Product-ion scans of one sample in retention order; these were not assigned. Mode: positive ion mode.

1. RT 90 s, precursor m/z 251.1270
143.971, 520
149.911, 757
155.083, 525
160.984, 999
169.904, 511
173.907, 686
181.097, 702
181.155, 545
183.936, 459
187.926, 590
190.931, 495
191.067, 716
191.921, 525
193.936, 527

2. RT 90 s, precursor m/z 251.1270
133.978, 735
149.907, 483
190.930, 633
192.986, 836
195.909, 746
208.981, 477
211.039, 634
212.036, 511
225.865, 999
233.928, 453
234.102, 670
234.118, 709
235.120, 494
251.124, 440

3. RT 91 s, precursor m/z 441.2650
112.894, 592
180.983, 525
259.974, 529
311.158, 650
312.176, 502
313.165, 431
322.035, 600
335.184, 486
347.221, 396
386.014, 533
400.315, 458
402.198, 867
402.212, 999
418.978, 396

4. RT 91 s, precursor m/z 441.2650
169.998, 364
240.082, 281
240.189, 316
248.967, 259
254.081, 345
259.250, 463
307.928, 361
312.173, 999
326.917, 367
362.157, 332
401.205, 326
402.205, 367
402.979, 303
425.318, 256

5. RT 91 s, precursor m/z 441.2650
169.997, 443
202.860, 299
227.105, 317
278.988, 328
285.124, 371
288.968, 469
312.167, 999
336.367, 447
341.020, 309
361.989, 325
399.312, 364
400.996, 346
402.187, 692
402.314, 342

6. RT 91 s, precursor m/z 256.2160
92.094, 185
98.044, 176
106.970, 183
107.139, 143
114.015, 156
132.936, 181
138.051, 211
173.965, 999
176.927, 390
194.935, 182
216.015, 173
217.952, 234
218.957, 145
244.794, 168

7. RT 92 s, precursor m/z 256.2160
95.116, 154
130.920, 166
133.006, 237
137.969, 224
153.018, 160
173.965, 999
173.999, 159
175.142, 212
176.928, 444
176.940, 184
204.937, 181
213.999, 151
217.953, 655
217.988, 326

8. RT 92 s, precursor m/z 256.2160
125.986, 315
132.942, 434
143.958, 507
173.966, 604
173.979, 550
173.993, 346
176.936, 468
189.865, 588
194.940, 340
198.929, 298
216.975, 385
217.954, 999
217.992, 592
239.048, 343

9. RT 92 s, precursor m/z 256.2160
132.943, 258
148.936, 344
160.928, 243
163.026, 268
171.966, 709
172.859, 335
173.967, 999
176.934, 517
184.014, 259
194.942, 369
195.916, 488
217.956, 658
217.996, 424
218.031, 331

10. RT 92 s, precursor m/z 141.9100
82.942, 189
98.965, 218
99.963, 392
100.957, 999
102.007, 112
102.015, 540
102.954, 103
102.961, 108
103.017, 84
114.089, 166
117.072, 234
125.968, 74
128.063, 394
140.057, 79

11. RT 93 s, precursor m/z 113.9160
113.029, 999

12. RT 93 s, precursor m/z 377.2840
153.071, 93
194.084, 75
211.148, 69
251.023, 163
251.177, 223
252.181, 79
253.195, 67
265.197, 162
293.229, 62
333.150, 116
335.166, 999
335.276, 62
336.173, 294
337.178, 270

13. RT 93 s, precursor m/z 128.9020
97.010, 999
112.036, 441
113.965, 295
116.062, 441

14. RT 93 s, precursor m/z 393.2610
127.000, 95
268.186, 520
281.173, 86
294.891, 105
309.149, 334
310.162, 95
311.165, 999
312.170, 142
313.163, 137
336.176, 110
341.823, 86
353.172, 140
377.322, 325
393.263, 111

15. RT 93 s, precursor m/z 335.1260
212.006, 300
212.880, 245
225.034, 164
247.964, 147
249.003, 160
251.027, 999
252.017, 205
252.032, 169
253.086, 204
256.879, 258
277.966, 218
289.248, 243
295.006, 212
332.143, 165

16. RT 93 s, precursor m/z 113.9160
98.986, 999

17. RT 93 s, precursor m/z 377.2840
197.132, 76
251.179, 227
252.178, 46
253.190, 56
319.178, 79
322.168, 56
333.160, 96
334.152, 68
335.116, 55
335.166, 999
336.170, 440
337.182, 405
337.289, 47
338.186, 85

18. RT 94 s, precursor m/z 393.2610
158.108, 131
170.994, 245
194.032, 181
268.183, 298
307.135, 123
309.148, 448
310.164, 128
311.161, 999
311.179, 608
312.169, 302
312.871, 153
314.161, 101
351.327, 122
377.333, 142

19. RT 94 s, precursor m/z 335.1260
203.887, 188
225.035, 253
226.872, 229
249.006, 124
250.988, 204
251.024, 999
253.094, 197
255.854, 146
267.942, 252
275.961, 218
276.966, 176
289.076, 127
294.974, 135
295.008, 204

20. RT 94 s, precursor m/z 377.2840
141.071, 67
153.074, 107
183.117, 58
251.178, 274
252.185, 137
265.196, 85
274.851, 75
295.006, 95
319.172, 63
319.187, 61
333.150, 114
335.167, 999
336.172, 474
337.180, 430

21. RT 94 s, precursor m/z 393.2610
153.077, 70
156.985, 48
189.950, 47
265.187, 62
268.183, 143
309.147, 109
310.155, 54
311.166, 999
312.173, 101
313.165, 150
329.181, 46
352.996, 46
377.323, 149
378.040, 48

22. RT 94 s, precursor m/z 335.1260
228.883, 103
247.966, 111
249.004, 178
250.989, 129
251.021, 999
252.024, 161
254.872, 133
256.862, 256
275.960, 145
277.978, 106
291.098, 136
293.225, 105
294.974, 216
295.011, 168

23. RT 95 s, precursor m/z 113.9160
90.037, 999
96.959, 344

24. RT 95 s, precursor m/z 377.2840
122.102, 58
194.081, 72
251.031, 81
251.181, 145
252.185, 124
257.915, 95
265.093, 70
265.197, 215
293.224, 150
333.152, 232
335.165, 999
336.171, 235
337.179, 384
338.186, 81

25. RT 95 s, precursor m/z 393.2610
159.002, 52
242.849, 55
253.198, 62
263.049, 69
268.188, 51
309.161, 74
311.167, 999
312.150, 79
312.174, 211
313.177, 65
329.167, 54
333.108, 84
353.175, 62
378.329, 72

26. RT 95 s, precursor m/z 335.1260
156.948, 329
210.862, 369
227.022, 324
232.846, 424
236.975, 339
251.026, 999
254.853, 396
254.868, 796
255.861, 371
263.059, 462
276.973, 783
277.981, 339
295.009, 871
297.105, 512

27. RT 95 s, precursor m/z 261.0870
137.075, 227
147.965, 247
151.928, 999
159.927, 251
178.907, 370
178.982, 241
179.117, 296
180.952, 227
192.001, 236
205.907, 238
212.134, 312
218.959, 288
223.907, 290
259.033, 296

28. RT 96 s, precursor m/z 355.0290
147.095, 329
185.003, 469
201.932, 399
210.002, 368
254.867, 372
258.046, 387
267.003, 739
273.906, 488
275.852, 325
309.110, 465
313.123, 520
313.829, 848
340.240, 999
341.010, 449

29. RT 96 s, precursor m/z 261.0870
81.068, 212
133.015, 177
137.135, 213
151.923, 999
174.969, 285
176.933, 241
177.049, 207
178.901, 203
178.966, 192
180.998, 347
221.121, 203
221.173, 267
223.112, 327
245.222, 251

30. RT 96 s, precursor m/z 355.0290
169.031, 373
184.023, 313
227.903, 320
231.191, 434
234.840, 354
250.903, 449
254.867, 999
255.104, 324
271.161, 370
272.882, 313
313.964, 336
335.320, 309
340.244, 777
341.011, 855

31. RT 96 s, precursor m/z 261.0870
151.921, 999
152.875, 352
169.927, 381
178.917, 725
180.957, 508
203.029, 618
215.062, 565
217.053, 806
219.941, 405
221.168, 356
223.894, 362
223.911, 392
225.862, 523
246.144, 434

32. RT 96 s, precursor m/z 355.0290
121.069, 225
194.081, 395
208.178, 209
225.986, 197
237.954, 197
266.994, 999
269.094, 248
295.839, 251
310.111, 197
317.110, 302
340.234, 704
340.263, 207
341.020, 257
343.008, 276

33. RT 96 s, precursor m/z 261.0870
137.964, 546
147.965, 379
151.921, 677
151.936, 346
161.128, 339
178.915, 449
178.964, 422
179.956, 363
219.949, 861
222.026, 710
223.901, 999
223.915, 420
225.865, 478
233.036, 335

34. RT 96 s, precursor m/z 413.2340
141.040, 270
152.997, 410
170.879, 244
253.900, 286
274.964, 228
284.947, 256
301.138, 554
302.156, 284
326.803, 214
331.338, 412
343.874, 312
343.982, 291
375.382, 335
397.292, 999

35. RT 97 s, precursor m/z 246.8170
137.964, 772
148.070, 368
149.909, 386
155.032, 397
166.978, 393
186.915, 393
188.903, 702
190.929, 447
192.980, 962
204.920, 404
206.195, 368
206.914, 711
209.170, 599
210.991, 999

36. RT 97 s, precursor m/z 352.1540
155.986, 267
171.010, 299
194.075, 582
199.030, 290
225.017, 264
238.921, 280
248.003, 371
254.871, 999
267.001, 312
267.102, 420
268.124, 293
282.119, 371
292.856, 609
311.084, 573

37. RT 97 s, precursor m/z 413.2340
141.964, 482
215.047, 482
255.891, 498
257.104, 493
267.895, 564
285.790, 692
301.138, 969
302.138, 566
307.851, 660
371.208, 662
374.136, 471
375.348, 476
396.278, 999
397.287, 515

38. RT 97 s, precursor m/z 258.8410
132.999, 200
134.102, 252
135.968, 184
163.025, 170
173.967, 513
174.982, 184
176.930, 350
217.957, 999
217.988, 249
218.985, 236
220.150, 322
220.951, 176
225.867, 166
242.122, 308

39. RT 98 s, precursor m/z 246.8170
116.918, 567
137.964, 999
162.978, 540
188.904, 484
192.983, 663
193.073, 476
205.010, 527
206.923, 530
208.002, 963
208.947, 536
210.992, 883
218.942, 554
232.073, 505
238.901, 624

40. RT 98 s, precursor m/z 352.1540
156.951, 402
165.004, 138
170.008, 131
194.080, 999
221.899, 113
222.988, 178
253.036, 135
254.865, 439
267.079, 171
268.161, 145
269.121, 118
276.270, 145
306.363, 166
310.151, 160

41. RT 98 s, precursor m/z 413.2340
169.998, 366
200.033, 523
255.927, 622
257.983, 401
283.885, 362
284.847, 355
301.143, 819
307.138, 481
308.855, 435
332.898, 645
334.016, 409
372.177, 454
396.270, 622
397.280, 999

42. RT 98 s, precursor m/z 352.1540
152.037, 246
194.081, 999
226.913, 372
235.079, 269
243.916, 418
252.879, 339
253.829, 279
265.954, 226
292.901, 239
293.967, 312
294.009, 455
307.123, 295
314.069, 395
326.790, 402

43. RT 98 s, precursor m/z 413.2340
149.057, 587
264.198, 678
265.079, 951
288.812, 642
301.136, 512
301.153, 757
310.917, 575
312.104, 993
333.001, 678
335.181, 569
349.069, 999
397.282, 999
397.304, 586
406.723, 684

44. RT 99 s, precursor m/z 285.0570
123.974, 341
157.879, 804
171.852, 323
173.859, 375
199.010, 306
201.865, 523
201.878, 423
243.984, 259
244.002, 309
252.941, 257
268.975, 999
268.991, 285
270.981, 254
271.083, 309

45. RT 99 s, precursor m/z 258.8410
107.086, 142
132.998, 330
135.078, 142
143.951, 144
173.966, 799
176.929, 916
178.917, 292
199.145, 166
199.934, 221
217.139, 178
217.956, 999
217.992, 249
218.132, 198
218.949, 487

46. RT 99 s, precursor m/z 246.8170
147.126, 406
150.029, 356
166.986, 999
181.005, 376
188.902, 452
190.931, 496
192.983, 440
205.000, 387
206.144, 410
208.153, 370
209.009, 446
209.058, 370
220.117, 363
232.075, 503

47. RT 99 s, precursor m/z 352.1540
132.960, 323
146.005, 391
194.078, 591
195.080, 326
207.883, 426
239.045, 457
242.994, 340
254.869, 999
258.858, 333
268.019, 378
270.826, 621
294.887, 481
312.112, 368
313.158, 641

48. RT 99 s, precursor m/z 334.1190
115.850, 276
134.161, 281
192.240, 318
225.035, 323
249.013, 394
249.777, 290
251.015, 999
251.029, 679
252.025, 331
253.848, 308
275.961, 358
294.975, 336
295.004, 321
310.945, 281

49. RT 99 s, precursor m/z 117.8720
58.064, 999
59.075, 311
60.985, 662
90.040, 882
102.016, 519

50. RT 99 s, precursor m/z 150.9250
72.936, 505
77.943, 46
94.966, 43
99.091, 55
107.065, 47
108.041, 109
110.973, 39
111.973, 59
112.972, 79
113.964, 999
122.089, 39
133.015, 70
134.057, 65
136.054, 59

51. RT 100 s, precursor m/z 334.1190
209.960, 553
212.836, 301
251.023, 999
253.086, 330
253.869, 328
254.861, 457
254.876, 412
255.861, 394
272.805, 368
276.966, 794
277.970, 313
292.200, 320
293.223, 385
297.131, 609

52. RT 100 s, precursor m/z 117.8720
58.067, 135
90.039, 318
91.041, 277
95.053, 241
102.013, 999
103.057, 100

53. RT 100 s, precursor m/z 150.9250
70.947, 164
72.937, 293
93.029, 111
111.047, 82
111.966, 170
111.979, 79
113.964, 999
121.027, 51
123.081, 88
130.988, 62
132.086, 69
133.063, 52
134.042, 85
136.111, 87

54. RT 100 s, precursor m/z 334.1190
195.977, 347
199.035, 311
222.873, 299
249.017, 358
251.025, 460
253.091, 611
253.845, 275
254.870, 713
256.901, 279
276.963, 999
293.219, 292
294.972, 420
295.005, 296
332.138, 287

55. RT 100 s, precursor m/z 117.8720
92.056, 65
102.014, 999

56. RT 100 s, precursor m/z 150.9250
68.015, 23
71.934, 58
72.937, 262
77.031, 32
82.028, 27
98.958, 17
111.969, 99
113.964, 999
123.947, 26
124.078, 27
134.988, 23
135.027, 101
136.054, 64

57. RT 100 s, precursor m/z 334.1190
217.862, 335
247.967, 317
251.014, 339
251.028, 511
252.077, 364
253.876, 305
254.871, 471
255.860, 930
273.721, 327
275.243, 484
276.965, 999
293.217, 569
293.268, 398
295.017, 353

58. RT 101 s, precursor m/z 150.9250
70.945, 70
70.958, 43
72.937, 140
110.069, 44
111.965, 138
111.983, 93
113.963, 999
131.970, 40
135.067, 143
136.055, 29
137.070, 64
139.038, 28

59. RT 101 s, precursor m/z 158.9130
56.940, 260
62.999, 447
80.963, 349
99.957, 236
100.936, 307
105.067, 330
118.031, 385
120.976, 496
129.067, 944
131.089, 448
141.984, 322
142.903, 999

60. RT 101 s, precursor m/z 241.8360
85.067, 530
142.907, 364
145.964, 335
159.029, 452
169.993, 332
175.154, 282
177.035, 999
183.934, 804
185.923, 396
194.945, 512
199.929, 419
199.997, 575
200.968, 291
207.083, 505

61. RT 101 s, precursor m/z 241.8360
79.051, 310
127.072, 412
136.962, 345
142.918, 345
158.015, 301
163.150, 328
177.047, 319
183.110, 345
183.922, 527
183.935, 999
197.129, 420
199.932, 332
201.966, 345
216.111, 292

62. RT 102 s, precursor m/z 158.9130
76.934, 245
77.930, 372
93.951, 590
100.993, 327
105.065, 209
107.088, 372
116.956, 391
116.974, 418
117.071, 481
118.037, 563
131.043, 999
133.103, 418
142.911, 309
144.090, 381

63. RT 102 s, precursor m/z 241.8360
121.102, 716
142.900, 452
159.971, 414
162.029, 442
173.990, 663
174.180, 300
177.030, 401
182.950, 362
183.930, 999
186.044, 469
193.085, 292
199.954, 300
203.175, 473
204.927, 486

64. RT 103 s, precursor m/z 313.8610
58.043, 652
79.050, 976
93.052, 642
209.029, 738
213.868, 608
216.120, 592
228.852, 615
230.889, 577
237.820, 999
272.995, 557
273.012, 604
273.080, 770
275.033, 772
276.963, 542

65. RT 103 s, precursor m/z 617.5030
172.009, 836
261.223, 599
321.811, 755
336.161, 755
340.299, 703
365.700, 607
463.045, 736
479.064, 762
530.112, 696
556.363, 607
575.062, 999
575.370, 662
577.406, 821
617.511, 610

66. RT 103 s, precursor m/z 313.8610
132.969, 548
155.077, 381
174.900, 355
177.951, 337
192.956, 366
198.997, 559
213.868, 344
214.865, 363
230.885, 605
234.025, 352
254.185, 377
272.997, 824
275.223, 526
276.074, 999

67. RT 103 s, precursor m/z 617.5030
186.015, 496
194.071, 999
196.023, 648
285.091, 542
295.165, 473
303.263, 709
454.112, 549
474.888, 618
474.926, 556
508.298, 556
531.504, 595
531.968, 496
561.731, 587
579.274, 740

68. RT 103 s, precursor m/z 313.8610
109.096, 502
114.958, 642
136.879, 637
168.995, 508
176.912, 491
185.016, 596
186.905, 824
197.073, 538
227.002, 771
256.849, 999
273.001, 836
275.008, 888
275.062, 638
275.101, 540

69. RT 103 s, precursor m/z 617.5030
194.075, 893
251.023, 568
278.011, 560
332.149, 606
335.170, 500
343.052, 719
412.134, 500
421.274, 999
432.264, 742
432.339, 613
466.814, 904
491.003, 848
590.155, 674
599.494, 545

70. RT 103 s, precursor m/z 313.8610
137.977, 322
169.868, 447
186.897, 299
211.050, 479
213.869, 554
226.996, 999
229.015, 362
229.993, 382
230.896, 472
245.002, 299
254.884, 321
258.864, 294
258.929, 312
273.191, 337

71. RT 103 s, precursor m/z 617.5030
243.204, 495
275.191, 487
278.124, 374
339.002, 280
372.931, 276
391.833, 394
408.824, 297
448.903, 357
468.138, 349
475.709, 532
477.432, 361
489.029, 297
524.409, 292
599.506, 999

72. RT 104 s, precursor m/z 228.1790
72.084, 333
97.968, 378
99.127, 474
145.932, 767
155.194, 464
174.860, 360
179.173, 395
188.025, 999
190.930, 367
201.036, 429
215.068, 350
220.030, 436
221.254, 337
225.006, 436

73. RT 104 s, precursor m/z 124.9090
58.984, 355
78.028, 322
80.051, 611
105.046, 999
106.024, 710
106.065, 455

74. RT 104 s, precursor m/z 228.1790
97.965, 366
105.930, 255
115.964, 294
132.973, 369
142.001, 390
145.928, 925
176.013, 524
186.017, 303
187.027, 609
188.029, 443
189.930, 276
201.045, 999
211.062, 273
213.127, 344

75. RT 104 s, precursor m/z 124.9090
79.057, 911
106.031, 999
108.962, 441
109.029, 494

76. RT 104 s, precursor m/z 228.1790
88.075, 149
141.949, 171
144.913, 189
148.986, 194
160.924, 215
162.123, 197
167.006, 346
173.064, 158
175.005, 245
175.037, 151
186.046, 263
188.025, 999
197.039, 252
201.044, 188

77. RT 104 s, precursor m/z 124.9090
109.037, 738
113.962, 999

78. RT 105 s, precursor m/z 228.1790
97.973, 429
117.937, 294
141.998, 380
168.949, 258
173.871, 232
174.009, 250
176.020, 701
185.986, 774
188.022, 999
189.962, 384
191.003, 390
200.199, 294
201.050, 513
204.083, 595

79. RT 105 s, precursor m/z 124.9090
85.049, 687
96.048, 744
107.056, 999

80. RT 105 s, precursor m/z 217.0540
58.021, 140
77.038, 148
109.979, 166
117.012, 162
120.984, 206
133.928, 728
141.010, 999
142.018, 168
155.067, 177
159.022, 204
179.090, 284
187.085, 155
201.049, 758
203.084, 172

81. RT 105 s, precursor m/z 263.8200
151.924, 999
182.963, 464
183.990, 365
205.014, 302
207.029, 393
222.026, 671
223.907, 920
224.035, 343
224.903, 331
225.037, 435
225.905, 397
226.037, 492
229.141, 273
231.067, 318

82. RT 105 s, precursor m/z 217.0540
92.900, 493
117.936, 366
133.926, 731
134.931, 296
135.927, 481
137.053, 212
141.010, 999
142.016, 198
161.084, 254
170.985, 371
173.091, 198
183.930, 308
201.045, 730
202.053, 281

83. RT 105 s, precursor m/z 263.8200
133.100, 403
133.916, 516
137.964, 441
151.924, 999
152.923, 570
169.933, 743
178.916, 466
179.915, 491
180.955, 812
181.990, 399
184.989, 470
206.158, 479
223.905, 402
262.134, 416

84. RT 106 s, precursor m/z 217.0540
92.902, 173
96.962, 180
128.951, 131
133.926, 556
135.928, 136
141.011, 548
150.054, 139
152.960, 204
156.981, 411
158.084, 131
159.025, 353
177.158, 134
179.083, 148
201.046, 999

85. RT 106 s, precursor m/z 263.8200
151.921, 999
170.121, 473
171.009, 730
180.961, 959
180.993, 978
182.896, 640
188.000, 437
193.948, 487
205.905, 446
223.907, 869
225.050, 644
225.168, 419
227.035, 550
249.125, 464

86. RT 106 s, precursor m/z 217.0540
115.948, 157
133.927, 713
135.082, 195
141.009, 999
141.110, 199
142.906, 197
158.904, 299
173.143, 183
175.071, 197
176.929, 281
179.095, 161
201.049, 863
202.047, 185
202.102, 214

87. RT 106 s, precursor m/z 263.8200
151.923, 999
165.901, 328
180.960, 533
181.008, 317
182.900, 719
184.981, 222
207.034, 343
220.202, 268
223.112, 596
223.902, 297
225.905, 378
225.989, 346
237.163, 268
240.027, 292

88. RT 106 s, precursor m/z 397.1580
52.057, 484
98.902, 381
101.986, 491
105.099, 415
185.232, 381
199.031, 554
234.944, 724
262.032, 702
287.045, 424
290.102, 388
316.904, 547
318.373, 431
370.304, 378
378.329, 999

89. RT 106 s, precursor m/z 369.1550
113.963, 168
151.019, 126
173.998, 127
239.903, 171
242.827, 225
266.996, 999
285.982, 127
286.108, 127
287.081, 290
326.966, 148
331.170, 137
331.216, 167
350.659, 148
355.071, 683

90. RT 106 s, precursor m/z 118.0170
117.057, 28
118.031, 999
118.086, 594
118.100, 99

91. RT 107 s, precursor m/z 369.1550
97.971, 213
149.016, 209
204.852, 156
239.913, 221
254.007, 194
266.990, 413
267.005, 327
267.996, 321
319.185, 187
326.963, 218
327.213, 187
330.134, 243
355.066, 999
357.065, 211

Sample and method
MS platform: Xevo TQ MS
Sample: run type: blank
Data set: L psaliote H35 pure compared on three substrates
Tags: Hyperparasite fungi
Accession: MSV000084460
